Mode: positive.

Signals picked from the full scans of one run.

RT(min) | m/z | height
14.32 | 659.507 | 4.7e1
14.32 | 616.457 | 4.3e1
14.32 | 466.437 | 1.2e2
14.32 | 534.497 | 7.5e1
14.32 | 396.348 | 6.5e1
14.32 | 527.437 | 6.1e1
14.32 | 441.431 | 4.9e1
14.32 | 154.978 | 4.6e1
14.32 | 529.437 | 4.0e1
14.32 | 409.368 | 3.8e1
14.33 | 484.395 | 9.5e1
14.33 | 453.426 | 8.5e1
14.33 | 532.482 | 7.1e1
14.33 | 615.495 | 6.6e1
14.33 | 530.475 | 4.9e1
14.33 | 425.396 | 4.5e1
14.33 | 509.491 | 4.3e1
14.33 | 398.379 | 4.0e1
14.33 | 145.963 | 3.9e1
14.34 | 703.527 | 3.8e1
14.35 | 528.432 | 9.7e1
14.35 | 571.456 | 5.6e1
14.35 | 481.455 | 4.1e1
14.36 | 454.426 | 1.4e2
14.36 | 408.367 | 8.0e1
14.36 | 518.472 | 6.8e1
14.36 | 566.562 | 6.2e1
14.36 | 540.546 | 5.4e1
14.36 | 602.557 | 5.3e1
14.36 | 588.545 | 4.5e1
14.36 | 558.492 | 4.3e1
14.36 | 596.606 | 4.2e1
14.36 | 547.496 | 3.9e1
14.36 | 568.583 | 3.9e1
14.37 | 526.435 | 1.5e2
14.37 | 421.352 | 6.1e1
14.37 | 479.445 | 5.9e1
14.37 | 554.456 | 3.9e1
14.38 | 506.474 | 8.3e1
14.38 | 422.381 | 7.2e1
14.38 | 489.414 | 5.8e1
14.38 | 141.962 | 5.5e1
14.38 | 446.367 | 5.1e1
14.38 | 443.333 | 4.6e1
14.38 | 512.518 | 4.1e1
14.38 | 549.520 | 4.1e1
14.38 | 606.596 | 5.9e1
14.38 | 594.589 | 5.5e1
14.39 | 445.344 | 4.0e1
14.40 | 482.411 | 1.3e2
14.40 | 410.367 | 1.0e2
14.40 | 524.517 | 7.8e1
14.40 | 590.558 | 6.0e1
14.40 | 521.475 | 4.8e1
14.41 | 562.531 | 8.4e1
14.41 | 439.405 | 7.5e1
14.41 | 434.379 | 5.5e1
14.41 | 608.611 | 5.1e1
14.41 | 659.519 | 4.7e1
14.41 | 598.531 | 4.0e1
14.42 | 746.552 | 5.9e1
14.42 | 551.532 | 5.3e1
14.42 | 427.409 | 5.3e1
14.42 | 443.339 | 4.9e1
14.43 | 529.442 | 4.7e1
14.43 | 703.549 | 4.2e1
14.43 | 579.563 | 4.1e1
14.43 | 658.512 | 1.1e2
14.43 | 467.448 | 7.5e1
14.43 | 412.395 | 6.6e1
14.43 | 746.559 | 6.3e1
14.43 | 571.471 | 6.3e1
14.43 | 377.331 | 4.5e1
14.44 | 450.406 | 1.2e2
14.44 | 520.488 | 7.6e1
14.44 | 532.489 | 7.4e1
14.44 | 574.527 | 6.5e1
14.44 | 510.508 | 6.1e1
14.44 | 554.563 | 6.0e1
14.44 | 463.407 | 5.4e1
14.44 | 500.427 | 5.3e1
14.44 | 485.391 | 5.2e1
14.44 | 446.383 | 5.0e1
14.44 | 563.527 | 4.6e1
14.44 | 367.198 | 4.3e1
14.44 | 313.910 | 3.7e1
14.45 | 426.411 | 9.5e1
14.45 | 516.458 | 7.3e1
14.45 | 588.540 | 5.9e1
14.45 | 618.585 | 5.9e1
14.45 | 366.329 | 5.5e1
14.45 | 411.372 | 5.2e1
14.45 | 514.439 | 5.2e1
14.45 | 672.512 | 4.1e1
14.46 | 556.458 | 6.7e1
14.46 | 441.432 | 5.8e1
14.46 | 425.386 | 4.9e1
14.47 | 438.404 | 1.8e2
14.47 | 186.988 | 7.7e1
14.47 | 422.380 | 7.2e1
14.47 | 608.607 | 5.7e1
14.47 | 414.411 | 4.6e1
14.48 | 550.537 | 1.0e2
14.48 | 542.451 | 6.7e1
14.48 | 394.351 | 5.4e1
14.48 | 537.519 | 5.1e1
14.48 | 616.467 | 4.3e1
14.48 | 503.448 | 3.9e1
14.49 | 436.396 | 1.0e2
14.49 | 606.591 | 5.6e1
14.49 | 435.374 | 4.6e1
14.49 | 468.449 | 1.3e2
14.49 | 428.426 | 7.4e1
14.49 | 507.473 | 6.2e1
14.49 | 243.889 | 5.9e1
14.49 | 475.406 | 5.4e1
14.49 | 434.375 | 4.7e1
14.50 | 518.474 | 1.0e2
14.50 | 509.483 | 4.3e1
14.50 | 624.631 | 3.9e1
14.50 | 598.539 | 3.9e1
14.51 | 521.494 | 4.4e1
14.52 | 440.428 | 1.3e2
14.52 | 527.434 | 5.6e1
14.52 | 529.432 | 5.4e1
14.52 | 499.418 | 3.9e1
14.53 | 468.456 | 1.3e2
14.53 | 534.503 | 1.1e2
14.53 | 536.515 | 1.1e2
14.53 | 522.498 | 9.9e1
14.53 | 455.445 | 6.8e1
14.53 | 514.435 | 6.0e1
14.53 | 551.525 | 5.9e1
14.53 | 379.310 | 5.5e1
14.53 | 461.385 | 4.5e1
14.53 | 554.455 | 4.3e1
14.53 | 449.399 | 4.2e1
14.53 | 559.504 | 4.1e1
14.54 | 504.458 | 1.1e2
14.54 | 496.466 | 1.1e2
14.54 | 524.513 | 1.0e2
14.54 | 410.365 | 9.9e1
14.54 | 634.621 | 6.7e1
14.54 | 533.490 | 5.6e1
14.54 | 284.916 | 6.1e1
14.54 | 367.195 | 5.6e1
14.54 | 526.531 | 5.4e1
14.54 | 632.608 | 5.2e1
14.54 | 366.320 | 5.1e1
14.54 | 484.497 | 4.2e1
14.55 | 658.521 | 8.9e1
14.55 | 491.445 | 7.4e1
14.55 | 477.426 | 7.0e1
14.55 | 473.390 | 5.0e1
14.55 | 335.280 | 4.4e1
14.56 | 467.442 | 8.4e1
14.56 | 451.411 | 7.6e1
14.56 | 511.496 | 5.0e1
14.57 | 440.403 | 1.8e2
14.57 | 502.435 | 8.5e1
14.57 | 584.491 | 7.4e1
14.57 | 469.458 | 6.2e1
14.57 | 527.429 | 5.2e1
14.57 | 603.560 | 3.9e1
14.58 | 614.498 | 1.2e2
14.58 | 520.482 | 1.1e2
14.58 | 556.468 | 7.0e1
14.58 | 659.511 | 4.8e1
14.58 | 380.340 | 4.6e1
14.58 | 660.632 | 4.1e1
14.58 | 638.652 | 3.8e1
14.59 | 608.612 | 7.7e1
14.59 | 366.326 | 5.9e1
14.59 | 558.502 | 5.3e1
14.59 | 568.583 | 4.9e1
14.59 | 513.428 | 4.2e1
14.60 | 434.373 | 6.4e1
14.60 | 746.571 | 5.2e1
14.60 | 501.420 | 4.2e1
14.60 | 507.467 | 6.2e1
14.60 | 547.497 | 5.9e1
14.60 | 543.451 | 4.1e1
14.60 | 545.489 | 3.7e1
14.61 | 578.563 | 1.0e2
14.61 | 514.447 | 6.2e1
14.61 | 567.557 | 6.0e1
14.61 | 243.892 | 5.8e1
14.61 | 437.397 | 5.8e1
14.61 | 141.962 | 4.8e1
14.61 | 672.519 | 4.4e1
14.62 | 462.413 | 9.9e1
14.62 | 556.457 | 7.0e1
14.62 | 602.565 | 6.9e1
14.62 | 519.470 | 6.4e1
14.62 | 149.029 | 4.1e1
14.63 | 522.498 | 1.2e2
14.63 | 477.421 | 7.8e1
14.63 | 620.611 | 7.8e1
14.63 | 588.551 | 7.7e1
14.63 | 495.471 | 7.3e1
14.63 | 408.363 | 7.1e1
14.63 | 512.516 | 6.2e1
14.63 | 535.504 | 5.9e1
14.63 | 589.551 | 5.1e1
14.63 | 499.409 | 4.8e1
14.63 | 414.415 | 4.1e1
14.63 | 670.600 | 3.8e1
14.64 | 546.505 | 8.7e1
14.64 | 554.558 | 7.6e1
14.64 | 527.445 | 5.9e1
14.64 | 650.645 | 5.4e1
14.64 | 579.563 | 5.2e1
14.64 | 433.352 | 4.4e1
14.64 | 648.631 | 4.2e1
14.65 | 479.443 | 1.0e2
14.65 | 186.984 | 9.7e1
14.65 | 618.584 | 8.5e1
14.65 | 533.479 | 5.8e1
14.65 | 607.596 | 5.0e1
14.65 | 435.374 | 4.6e1
14.65 | 458.378 | 4.6e1
14.65 | 626.567 | 4.5e1
14.65 | 510.501 | 1.0e2
14.65 | 558.492 | 7.2e1
14.65 | 449.390 | 5.9e1
14.65 | 746.567 | 5.9e1
14.65 | 531.469 | 5.6e1
14.65 | 585.496 | 4.9e1
14.65 | 595.593 | 4.2e1
14.65 | 658.620 | 3.8e1
14.66 | 593.576 | 5.6e1
14.66 | 241.887 | 4.7e1
14.66 | 703.549 | 3.9e1
14.66 | 554.449 | 3.8e1
14.67 | 476.427 | 1.6e2
14.67 | 441.424 | 6.9e1
14.67 | 486.412 | 6.7e1
14.67 | 630.594 | 6.0e1
14.67 | 498.507 | 5.8e1
14.67 | 561.520 | 5.3e1
14.67 | 642.589 | 4.6e1
14.67 | 443.345 | 4.2e1
14.67 | 407.345 | 4.0e1
14.67 | 397.350 | 3.7e1
14.68 | 584.499 | 8.2e1
14.68 | 577.549 | 5.5e1
14.69 | 510.494 | 1.2e2
14.69 | 465.420 | 1.1e2
14.69 | 516.455 | 1.1e2
14.69 | 436.395 | 9.8e1
14.69 | 637.305 | 9.6e1
14.69 | 498.399 | 7.3e1
14.69 | 596.609 | 5.9e1
14.69 | 475.399 | 5.7e1
14.69 | 648.638 | 5.6e1
14.69 | 512.529 | 5.1e1
14.69 | 644.601 | 4.9e1
14.70 | 256.269 | 1.2e2
14.70 | 592.583 | 9.9e1
14.70 | 563.529 | 6.7e1
14.70 | 535.497 | 6.6e1
14.70 | 523.507 | 5.5e1
14.70 | 638.644 | 5.4e1
14.70 | 335.284 | 4.9e1
14.71 | 576.548 | 1.2e2
14.71 | 426.410 | 9.8e1
14.71 | 495.465 | 8.9e1
14.71 | 408.367 | 7.1e1
14.71 | 421.357 | 5.8e1
14.71 | 487.400 | 5.7e1
14.71 | 660.637 | 5.4e1
14.71 | 444.353 | 5.1e1
14.71 | 581.569 | 5.0e1
14.71 | 414.410 | 4.6e1
14.71 | 313.911 | 4.3e1
14.71 | 610.632 | 4.0e1
14.71 | 505.454 | 7.7e1
14.71 | 567.566 | 6.9e1
14.71 | 394.350 | 5.6e1
14.71 | 158.971 | 5.3e1
14.72 | 574.531 | 8.9e1
14.72 | 474.409 | 8.2e1
14.72 | 422.375 | 7.8e1
14.72 | 540.444 | 7.3e1
14.72 | 579.565 | 5.7e1
14.72 | 412.390 | 5.5e1
14.72 | 596.617 | 5.2e1
14.73 | 584.504 | 1.0e2
14.73 | 588.552 | 8.7e1
14.73 | 469.460 | 8.2e1
14.73 | 541.445 | 5.4e1
14.73 | 400.394 | 4.5e1
14.73 | 609.608 | 4.4e1
14.74 | 600.535 | 7.7e1
14.74 | 616.574 | 7.4e1
14.74 | 581.579 | 6.1e1
14.74 | 582.600 | 6.1e1
14.74 | 659.507 | 4.3e1
14.75 | 550.528 | 1.3e2
14.75 | 567.565 | 5.2e1
14.75 | 640.587 | 4.0e1
14.76 | 440.422 | 1.6e2
14.76 | 223.994 | 1.1e2
14.76 | 519.478 | 7.7e1
14.76 | 445.335 | 5.8e1
14.76 | 141.965 | 5.5e1
14.76 | 559.509 | 5.3e1
14.76 | 401.289 | 4.9e1
14.76 | 638.657 | 4.7e1
14.76 | 502.441 | 1.2e2
14.76 | 483.468 | 9.2e1
14.76 | 428.422 | 7.6e1
14.76 | 425.390 | 6.4e1
14.76 | 411.367 | 6.0e1
14.76 | 427.404 | 5.7e1
14.77 | 570.468 | 1.3e2
14.77 | 556.468 | 9.9e1
14.77 | 529.453 | 8.8e1
14.77 | 526.540 | 7.3e1
14.77 | 650.655 | 6.9e1
14.77 | 486.403 | 6.0e1
14.77 | 460.391 | 6.0e1
14.77 | 559.495 | 5.9e1
14.77 | 501.420 | 5.5e1
14.77 | 461.394 | 5.3e1
14.77 | 472.391 | 4.9e1
14.77 | 407.340 | 4.3e1
14.78 | 410.365 | 1.1e2
14.78 | 568.580 | 8.1e1
14.78 | 579.560 | 7.2e1
14.78 | 489.415 | 6.6e1
14.78 | 475.409 | 6.2e1
14.78 | 638.649 | 5.3e1
14.78 | 435.371 | 5.3e1
14.78 | 619.597 | 5.2e1
14.78 | 473.382 | 4.6e1
14.78 | 433.352 | 4.5e1
14.79 | 526.430 | 1.0e2
14.79 | 587.526 | 5.0e1
14.79 | 654.590 | 4.8e1
14.79 | 672.645 | 3.8e1
14.80 | 630.587 | 8.9e1
14.80 | 521.483 | 7.7e1
14.80 | 596.601 | 7.6e1
14.80 | 586.531 | 7.1e1
14.80 | 441.423 | 7.1e1
14.80 | 487.395 | 5.7e1
14.80 | 335.279 | 5.7e1
14.80 | 472.395 | 5.5e1
14.80 | 599.518 | 4.5e1
14.80 | 165.991 | 3.7e1
14.81 | 496.480 | 1.7e2
14.81 | 481.456 | 1.2e2
14.81 | 620.607 | 1.0e2
14.81 | 537.512 | 9.1e1
14.81 | 644.607 | 6.4e1
14.81 | 459.361 | 5.6e1
14.81 | 349.274 | 3.8e1
14.82 | 660.639 | 5.6e1
14.82 | 602.556 | 1.0e2
14.82 | 595.602 | 6.0e1
14.82 | 553.556 | 5.8e1
14.82 | 499.399 | 5.3e1
14.82 | 144.986 | 4.4e1
14.82 | 659.507 | 3.9e1
14.83 | 556.473 | 1.0e2
14.83 | 646.623 | 8.4e1
14.83 | 642.592 | 6.5e1
14.83 | 610.617 | 6.4e1
14.83 | 485.394 | 5.6e1
14.83 | 420.361 | 5.3e1
14.83 | 668.614 | 4.2e1
14.83 | 670.627 | 4.1e1
14.83 | 617.580 | 4.1e1
14.84 | 568.571 | 9.3e1
14.84 | 582.589 | 9.2e1
14.84 | 243.892 | 6.2e1
14.84 | 271.289 | 5.0e1
14.84 | 613.535 | 3.9e1
14.84 | 665.655 | 3.8e1
14.85 | 500.435 | 7.0e1
14.85 | 414.413 | 5.7e1
14.85 | 674.660 | 4.7e1
14.86 | 542.455 | 1.0e2
14.86 | 614.481 | 8.7e1
14.86 | 527.435 | 7.4e1
14.86 | 525.522 | 6.7e1
14.86 | 487.387 | 6.6e1
14.86 | 408.369 | 6.2e1
14.86 | 513.421 | 6.2e1
14.86 | 427.405 | 5.7e1
14.86 | 446.378 | 5.3e1
14.86 | 790.581 | 3.8e1
14.87 | 553.546 | 7.9e1
14.87 | 434.374 | 7.2e1
14.87 | 475.406 | 6.3e1
14.87 | 409.358 | 5.4e1
14.87 | 541.555 | 4.0e1
14.87 | 618.593 | 9.6e1
14.87 | 408.361 | 7.5e1
